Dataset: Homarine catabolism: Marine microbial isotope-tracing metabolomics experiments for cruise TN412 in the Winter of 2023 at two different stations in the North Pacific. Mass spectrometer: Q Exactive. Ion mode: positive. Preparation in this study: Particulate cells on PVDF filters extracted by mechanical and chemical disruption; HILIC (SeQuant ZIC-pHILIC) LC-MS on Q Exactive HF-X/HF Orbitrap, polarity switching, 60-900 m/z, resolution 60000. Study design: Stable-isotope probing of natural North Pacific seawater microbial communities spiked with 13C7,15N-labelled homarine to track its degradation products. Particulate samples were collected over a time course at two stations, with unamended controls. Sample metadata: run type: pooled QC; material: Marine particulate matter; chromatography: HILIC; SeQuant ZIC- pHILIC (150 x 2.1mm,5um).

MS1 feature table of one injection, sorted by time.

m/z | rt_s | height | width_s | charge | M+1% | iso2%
102.022 | 784 | 1.5e5 | 88 | - | - | -
94.546 | 784 | 1.1e5 | 13 | - | - | -
105.111 | 784 | 9.7e4 | 22 | - | - | -
114.092 | 785 | 4.3e5 | 23 | - | - | -
275.135 | 785 | 5.4e4 | 9 | - | - | -
98.072 | 787 | 3.7e5 | 21 | - | - | -
247.129 | 787 | 5.3e4 | 9 | - | - | -
439.143 | 788 | 8.1e4 | 13 | - | - | -
142.002 | 788 | 5.3e4 | 7 | - | - | -
434.187 | 792 | 2.3e5 | 12 | - | - | -
98.985 | 792 | 1.4e5 | 15 | - | - | -
173.021 | 792 | 8.9e4 | 12 | - | - | -
82.538 | 793 | 2.4e5 | 20 | - | - | -
233.113 | 793 | 5.5e4 | 13 | - | - | -
60.058 | 793 | 5.3e4 | 5 | - | - | -
112.051 | 794 | 5.4e4 | 5 | - | - | -
96.081 | 794 | 5.3e4 | 6 | - | - | -
143.049 | 795 | 2.4e5 | 129 | - | - | -
114.092 | 798 | 3.9e5 | 14 | - | - | -
94.547 | 799 | 8.2e4 | 20 | - | - | -
325.043 | 799 | 7.8e4 | 9 | - | - | -
277.140 | 799 | 5.6e4 | 9 | - | - | -
60.058 | 799 | 5.5e4 | 5 | - | - | -
62.061 | 803 | 4.0e5 | 10 | - | - | -
60.058 | 803 | 5.6e4 | 7 | - | - | -
88.076 | 804 | 2.2e5 | 7 | - | - | -
82.538 | 804 | 2.1e5 | 5 | - | - | -
112.051 | 804 | 5.4e4 | 9 | - | - | -
98.072 | 805 | 2.3e5 | 4 | - | - | -
102.022 | 805 | 1.4e5 | 9 | - | - | -
94.546 | 806 | 9.5e4 | 23 | - | - | -
122.007 | 807 | 3.9e5 | 19 | - | - | -
110.072 | 807 | 3.8e5 | 4 | - | - | -
97.077 | 807 | 3.6e5 | 4 | - | - | -
140.082 | 807 | 3.4e5 | 4 | - | - | -
137.082 | 807 | 3.1e5 | 4 | - | - | -
122.072 | 807 | 2.6e5 | 4 | - | - | -
102.067 | 807 | 2.1e5 | 5 | - | - | -
117.066 | 807 | 1.9e5 | 4 | - | - | -
126.066 | 807 | 1.6e5 | 4 | - | - | -
128.082 | 807 | 1.5e5 | 4 | - | - | -
138.066 | 807 | 1.4e5 | 4 | - | - | -
114.067 | 807 | 1.3e5 | 5 | - | - | -
152.082 | 807 | 1.3e5 | 4 | - | - | -
136.087 | 807 | 1.3e5 | 4 | - | - | -
123.067 | 807 | 1.2e5 | 4 | - | - | -
179.093 | 807 | 1.2e5 | 4 | - | - | -
151.098 | 807 | 1.2e5 | 4 | - | - | -
103.087 | 807 | 1.1e5 | 5 | - | - | -
89.072 | 807 | 1.1e5 | 4 | - | - | -
87.056 | 807 | 1.0e5 | 8 | - | - | -
156.077 | 807 | 1.0e5 | 4 | - | - | -
127.087 | 807 | 9.9e4 | 4 | - | - | -
115.087 | 807 | 9.9e4 | 4 | - | - | -
149.082 | 807 | 9.5e4 | 4 | - | - | -
165.077 | 807 | 9.5e4 | 5 | - | - | -
166.098 | 807 | 9.0e4 | 4 | - | - | -
95.050 | 807 | 9.0e4 | 10 | - | - | -
170.092 | 807 | 8.4e4 | 6 | - | - | -
100.051 | 807 | 8.4e4 | 4 | - | - | -
163.098 | 807 | 8.0e4 | 4 | - | - | -
116.082 | 807 | 7.7e4 | 3 | - | - | -
142.061 | 807 | 7.4e4 | 4 | - | - | -
167.093 | 807 | 7.1e4 | 5 | - | - | -
99.067 | 807 | 6.6e4 | 4 | - | - | -
139.098 | 807 | 6.6e4 | 8 | - | - | -
109.076 | 807 | 6.5e4 | 6 | - | - | -
153.077 | 807 | 6.4e4 | 6 | - | - | -
175.098 | 807 | 6.1e4 | 4 | - | - | -
154.990 | 807 | 6.1e4 | 4 | - | - | -
69.045 | 807 | 6.1e4 | 4 | - | - | -
129.066 | 807 | 5.8e4 | 4 | - | - | -
176.093 | 807 | 5.2e4 | 7 | - | - | -
134.071 | 807 | 5.1e4 | 6 | - | - | -
96.056 | 807 | 5.0e4 | 11 | - | - | -
124.051 | 807 | 4.9e4 | 3 | - | - | -
82.538 | 810 | 2.2e5 | 13 | - | - | -
94.547 | 810 | 8.9e4 | 8 | - | - | -
112.087 | 813 | 2.0e5 | 4 | - | - | -
87.092 | 813 | 9.0e4 | 4 | - | - | -
102.067 | 813 | 8.7e4 | 7 | - | - | -
114.092 | 814 | 3.9e5 | 17 | - | - | -
339.345 | 815 | 1.3e5 | 206 | - | - | -
95.050 | 815 | 8.1e4 | 4 | - | - | -
114.956 | 815 | 7.3e4 | 72 | - | - | -
91.543 | 815 | 5.9e4 | 10 | - | - | -
335.074 | 819 | 1.2e5 | 10 | - | - | -
95.050 | 819 | 8.8e4 | 4 | - | - | -
88.076 | 820 | 2.3e5 | 22 | - | - | -
152.055 | 822 | 1.1e5 | 8 | - | - | -
94.546 | 822 | 1.1e5 | 18 | - | - | -
102.022 | 824 | 1.4e5 | 83 | - | - | -
143.030 | 825 | 8.5e4 | 120 | - | - | -
217.089 | 825 | 5.0e4 | 38 | - | - | -
60.058 | 826 | 5.2e4 | 9 | - | - | -
114.092 | 828 | 3.9e5 | 8 | - | - | -
522.203 | 829 | 7.6e4 | 19 | 1 | 25 | -
74.061 | 830 | 2.5e5 | 106 | - | - | -
95.050 | 830 | 1.0e5 | 11 | - | - | -
76.076 | 833 | 6.4e4 | 22 | - | - | -
